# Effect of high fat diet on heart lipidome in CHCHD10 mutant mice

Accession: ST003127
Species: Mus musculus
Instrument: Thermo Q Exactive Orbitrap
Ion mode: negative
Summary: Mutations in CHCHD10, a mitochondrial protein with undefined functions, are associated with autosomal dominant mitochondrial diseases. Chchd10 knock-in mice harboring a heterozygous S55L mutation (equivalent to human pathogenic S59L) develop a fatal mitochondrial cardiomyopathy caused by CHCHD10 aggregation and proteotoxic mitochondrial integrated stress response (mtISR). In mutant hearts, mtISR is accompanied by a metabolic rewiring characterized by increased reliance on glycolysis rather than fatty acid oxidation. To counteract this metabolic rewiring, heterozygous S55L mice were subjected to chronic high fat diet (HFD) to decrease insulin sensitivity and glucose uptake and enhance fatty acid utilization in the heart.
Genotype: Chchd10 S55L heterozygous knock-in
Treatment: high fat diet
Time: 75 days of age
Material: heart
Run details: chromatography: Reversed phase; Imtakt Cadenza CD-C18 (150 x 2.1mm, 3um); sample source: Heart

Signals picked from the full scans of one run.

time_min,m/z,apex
15.34,973.500,1.1e5
15.34,967.639,9.5e4
15.34,880.536,7.7e4
15.36,910.521,3.5e5
15.36,206.642,2.3e5
15.36,858.565,1.3e5
15.36,1266.984,1.2e5
15.36,1042.482,8.9e4
15.36,971.494,8.9e4
15.36,206.893,8.8e4
15.36,1598.087,7.1e4
15.38,766.538,5.5e5
15.38,878.531,4.0e5
15.38,956.518,3.6e5
15.38,820.510,1.9e5
15.38,974.490,1.6e5
15.38,1031.534,1.3e5
15.38,1013.494,1.3e5
15.38,825.934,7.0e4
15.38,206.520,6.4e4
15.38,1015.504,5.3e4
15.40,940.539,1.5e5
15.40,972.492,1.3e5
15.40,309.171,7.9e4
15.42,845.557,3.2e5
15.42,1024.505,1.5e5
15.42,978.509,1.3e5
15.42,946.521,1.2e5
15.44,963.540,3.9e5
15.44,912.540,2.6e5
15.44,879.534,2.0e5
15.44,1030.524,1.5e5
15.44,790.540,1.3e5
15.44,975.493,1.2e5
15.44,862.544,9.7e4
15.44,952.508,8.0e4
15.44,1041.491,7.3e4
15.44,695.995,6.5e4
15.44,1092.492,6.0e4
15.46,760.492,6.2e5
15.46,812.548,2.2e5
15.46,958.522,1.4e5
15.46,968.642,6.3e4
15.46,870.547,5.9e4
15.48,927.534,2.1e5
15.48,886.516,1.3e5
15.48,927.597,8.3e4
15.48,1032.535,7.2e4
15.48,969.493,6.6e4
15.50,836.523,1.2e5
15.50,1595.052,1.1e5
15.50,929.535,7.7e4
15.50,942.542,6.8e4
15.50,473.282,6.6e4
15.52,1527.063,4.5e5
15.52,875.460,1.9e5
15.52,686.477,1.7e5
15.52,843.480,1.3e5
15.52,1575.068,7.8e4
15.52,746.576,6.4e4
15.52,954.506,4.9e4
15.53,803.461,1.7e5
15.53,909.551,1.6e5
15.53,1492.012,1.6e5
15.53,926.591,1.2e5
15.53,878.582,1.1e5
15.53,897.453,6.5e4
15.55,830.480,4.8e5
15.55,881.478,3.1e5
15.55,829.462,1.3e5
15.55,1513.994,6.2e4
15.55,1530.074,5.9e4
15.57,763.561,6.3e5
15.57,718.482,6.3e5
15.57,1068.669,1.2e5
15.57,1165.690,1.1e5
15.57,845.426,1.0e5
15.57,898.465,9.3e4
15.57,949.464,9.3e4
15.57,943.447,7.6e4
15.57,844.421,7.5e4
15.57,886.432,7.1e4
15.57,865.461,6.6e4
15.57,954.541,6.4e4
15.57,966.458,5.9e4
15.59,876.464,6.8e4
15.59,759.566,6.5e4
15.59,871.447,6.4e4
15.59,844.482,6.1e4
15.61,839.504,1.5e5
15.61,792.519,1.4e5
15.63,1263.718,1.9e5
15.63,939.526,1.4e5
15.63,969.564,1.0e5
15.63,953.540,1.0e5
15.63,1331.703,6.2e4
15.63,786.471,5.2e4
15.65,832.549,1.2e5
15.65,602.891,5.2e4
15.65,907.494,5.0e4
